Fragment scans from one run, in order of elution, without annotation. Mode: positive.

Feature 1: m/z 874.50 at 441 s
• add_peak(112.896, 35)
• add_peak(698.425, 34)
• add_peak(837.322, 47)
• add_peak(851.124, 64)
• add_peak(851.396, 40)
• add_peak(852.444, 37)
• add_peak(855.275, 54)
• add_peak(855.597, 37)
• add_peak(855.864, 35)
• add_peak(856.443, 59)
• add_peak(858.447, 56)
• add_peak(860.465, 73)
• add_peak(861.365, 37)
• add_peak(862.445, 64)
• add_peak(862.625, 40)
• add_peak(862.764, 40)
• add_peak(863.429, 67)
• add_peak(863.920, 67)
• add_peak(864.345, 37)
• add_peak(864.817, 75)
• add_peak(865.123, 48)
• add_peak(865.418, 48)
• add_peak(865.801, 100)
• add_peak(868.812, 32)
• add_peak(869.778, 32)
• add_peak(870.916, 48)
• add_peak(871.965, 92)
• add_peak(872.422, 70)

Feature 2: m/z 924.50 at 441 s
• add_peak(900.910, 32)
• add_peak(903.425, 84)
• add_peak(904.100, 32)
• add_peak(905.380, 71)
• add_peak(905.816, 32)
• add_peak(906.236, 100)
• add_peak(906.973, 64)
• add_peak(908.242, 32)
• add_peak(908.408, 29)
• add_peak(910.225, 32)
• add_peak(911.717, 26)
• add_peak(912.152, 71)
• add_peak(912.302, 39)
• add_peak(912.452, 91)
• add_peak(912.733, 26)
• add_peak(913.161, 29)
• add_peak(913.366, 29)
• add_peak(913.456, 29)
• add_peak(913.910, 32)
• add_peak(914.740, 26)
• add_peak(916.503, 39)
• add_peak(918.468, 69)
• add_peak(918.970, 72)
• add_peak(919.139, 52)
• add_peak(921.765, 49)
• add_peak(921.859, 32)
• add_peak(922.408, 32)
• add_peak(922.816, 36)

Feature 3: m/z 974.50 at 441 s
• add_peak(846.361, 50)
• add_peak(918.478, 31)
• add_peak(950.680, 35)
• add_peak(951.731, 32)
• add_peak(951.821, 35)
• add_peak(952.003, 74)
• add_peak(952.510, 63)
• add_peak(953.368, 39)
• add_peak(953.469, 56)
• add_peak(956.437, 84)
• add_peak(957.478, 63)
• add_peak(957.826, 35)
• add_peak(958.429, 49)
• add_peak(958.788, 49)
• add_peak(958.959, 49)
• add_peak(961.391, 42)
• add_peak(963.464, 74)
• add_peak(964.405, 42)
• add_peak(964.854, 42)
• add_peak(965.437, 35)
• add_peak(966.394, 35)
• add_peak(970.154, 100)
• add_peak(970.476, 96)
• add_peak(970.832, 96)

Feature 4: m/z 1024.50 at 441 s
• add_peak(1001.504, 74)
• add_peak(1001.709, 41)
• add_peak(1003.024, 59)
• add_peak(1006.167, 52)
• add_peak(1006.717, 57)
• add_peak(1009.716, 100)
• add_peak(1009.917, 52)
• add_peak(1010.128, 45)
• add_peak(1010.324, 50)
• add_peak(1010.732, 45)
• add_peak(1011.521, 52)
• add_peak(1011.871, 95)
• add_peak(1014.119, 41)
• add_peak(1014.772, 59)
• add_peak(1014.874, 50)
• add_peak(1015.097, 52)
• add_peak(1017.942, 77)
• add_peak(1018.126, 87)
• add_peak(1018.326, 89)
• add_peak(1018.523, 68)
• add_peak(1018.735, 84)
• add_peak(1019.306, 39)
• add_peak(1019.487, 54)
• add_peak(1019.838, 41)
• add_peak(1020.217, 41)
• add_peak(1022.112, 41)
• add_peak(1022.528, 59)
• add_peak(1024.488, 39)

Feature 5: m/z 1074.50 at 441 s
• add_peak(1050.535, 99)
• add_peak(1050.760, 80)
• add_peak(1050.933, 60)
• add_peak(1051.126, 58)
• add_peak(1051.207, 33)
• add_peak(1051.537, 38)
• add_peak(1051.725, 49)
• add_peak(1052.259, 38)
• add_peak(1053.521, 55)
• add_peak(1053.796, 49)
• add_peak(1055.142, 38)
• add_peak(1055.804, 38)
• add_peak(1057.439, 44)
• add_peak(1057.714, 49)
• add_peak(1058.311, 64)
• add_peak(1058.736, 36)
• add_peak(1059.189, 33)
• add_peak(1062.111, 69)
• add_peak(1062.542, 33)
• add_peak(1065.841, 42)
• add_peak(1066.104, 60)
• add_peak(1066.522, 91)
• add_peak(1066.735, 52)
• add_peak(1067.214, 36)
• add_peak(1067.524, 100)
• add_peak(1068.502, 50)
• add_peak(1070.325, 33)
• add_peak(1070.729, 36)

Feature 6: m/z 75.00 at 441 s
• add_peak(53.003, 11)
• add_peak(58.067, 6)
• add_peak(59.050, 100)
• add_peak(60.049, 9)
• add_peak(60.079, 4)
• add_peak(61.037, 13)
• add_peak(65.038, 8)
• add_peak(69.045, 8)

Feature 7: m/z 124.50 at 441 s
• add_peak(55.053, 5)
• add_peak(58.064, 54)
• add_peak(59.048, 9)
• add_peak(59.071, 25)
• add_peak(65.038, 10)
• add_peak(70.064, 6)
• add_peak(73.064, 6)
• add_peak(77.036, 6)
• add_peak(95.057, 8)
• add_peak(104.106, 5)
• add_peak(108.075, 5)
• add_peak(118.085, 100)
• add_peak(119.087, 8)
• add_peak(121.031, 8)

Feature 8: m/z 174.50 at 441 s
• add_peak(59.050, 27)
• add_peak(69.070, 27)
• add_peak(70.064, 41)
• add_peak(84.079, 46)
• add_peak(84.959, 27)
• add_peak(85.028, 32)
• add_peak(91.052, 46)
• add_peak(105.068, 48)
• add_peak(107.048, 36)
• add_peak(118.085, 48)
• add_peak(119.082, 27)
• add_peak(120.079, 45)
• add_peak(121.029, 38)
• add_peak(130.089, 26)
• add_peak(132.072, 25)
• add_peak(133.065, 44)
• add_peak(135.042, 62)
• add_peak(143.119, 37)
• add_peak(146.062, 29)
• add_peak(149.024, 100)
• add_peak(153.109, 38)
• add_peak(156.041, 28)
• add_peak(156.088, 35)
• add_peak(158.049, 26)
• add_peak(161.095, 32)
• add_peak(162.115, 94)
• add_peak(163.040, 39)
• add_peak(170.098, 37)

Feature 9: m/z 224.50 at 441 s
• add_peak(77.037, 17)
• add_peak(85.028, 100)
• add_peak(91.054, 19)
• add_peak(93.069, 16)
• add_peak(115.053, 20)
• add_peak(117.064, 22)
• add_peak(118.068, 21)
• add_peak(121.064, 18)
• add_peak(128.053, 26)
• add_peak(130.065, 20)
• add_peak(144.081, 20)
• add_peak(146.061, 30)
• add_peak(147.084, 22)
• add_peak(149.024, 83)
• add_peak(156.080, 19)
• add_peak(159.069, 42)
• add_peak(160.075, 99)
• add_peak(161.083, 23)
• add_peak(165.056, 34)
• add_peak(177.051, 18)
• add_peak(184.074, 24)
• add_peak(187.096, 39)
• add_peak(188.069, 34)
• add_peak(203.054, 46)
• add_peak(205.157, 73)
• add_peak(217.105, 15)
• add_peak(219.168, 27)
• add_peak(220.182, 21)

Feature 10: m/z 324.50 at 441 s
• add_peak(112.896, 35)
• add_peak(125.063, 50)
• add_peak(133.087, 70)
• add_peak(146.058, 34)
• add_peak(153.064, 36)
• add_peak(188.071, 70)
• add_peak(197.928, 52)
• add_peak(205.089, 36)
• add_peak(217.110, 45)
• add_peak(223.061, 38)
• add_peak(258.107, 36)
• add_peak(283.173, 51)
• add_peak(293.857, 39)
• add_peak(295.158, 35)
• add_peak(297.160, 43)
• add_peak(297.186, 46)
• add_peak(300.196, 57)
• add_peak(301.136, 86)
• add_peak(302.192, 40)
• add_peak(303.142, 79)
• add_peak(305.158, 64)
• add_peak(308.094, 40)
• add_peak(316.212, 99)
• add_peak(317.119, 61)
• add_peak(318.177, 34)
• add_peak(319.165, 61)
• add_peak(320.125, 36)
• add_peak(321.132, 100)

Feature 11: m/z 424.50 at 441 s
• add_peak(103.040, 5)
• add_peak(207.032, 4)
• add_peak(207.139, 4)
• add_peak(295.103, 5)
• add_peak(353.178, 6)
• add_peak(385.208, 20)
• add_peak(399.188, 11)
• add_peak(402.229, 9)
• add_peak(407.192, 7)
• add_peak(409.189, 100)
• add_peak(410.192, 19)
• add_peak(411.198, 14)
• add_peak(416.223, 11)
• add_peak(421.170, 7)

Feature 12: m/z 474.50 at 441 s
• add_peak(112.894, 15)
• add_peak(147.066, 25)
• add_peak(207.034, 19)
• add_peak(221.084, 30)
• add_peak(282.053, 15)
• add_peak(295.107, 14)
• add_peak(341.019, 100)
• add_peak(342.016, 34)
• add_peak(369.126, 43)
• add_peak(370.128, 14)
• add_peak(429.086, 61)
• add_peak(430.084, 28)
• add_peak(431.093, 18)
• add_peak(445.123, 83)
• add_peak(445.264, 40)
• add_peak(446.114, 41)
• add_peak(447.126, 23)
• add_peak(451.196, 23)
• add_peak(453.174, 15)
• add_peak(459.171, 25)
• add_peak(461.171, 14)
• add_peak(462.143, 28)
• add_peak(462.296, 18)
• add_peak(463.151, 20)
• add_peak(463.280, 18)
• add_peak(467.242, 38)
• add_peak(469.208, 21)
• add_peak(472.272, 16)

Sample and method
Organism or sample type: Homo sapiens
MS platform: TripleTOF 5600+
Method: SWATH positive mode
Material: serum
Clinical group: NASH without carcinoma
Project: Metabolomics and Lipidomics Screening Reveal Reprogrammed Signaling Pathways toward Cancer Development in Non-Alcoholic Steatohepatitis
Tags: NASH, HCC, Cancer, Metabolomics
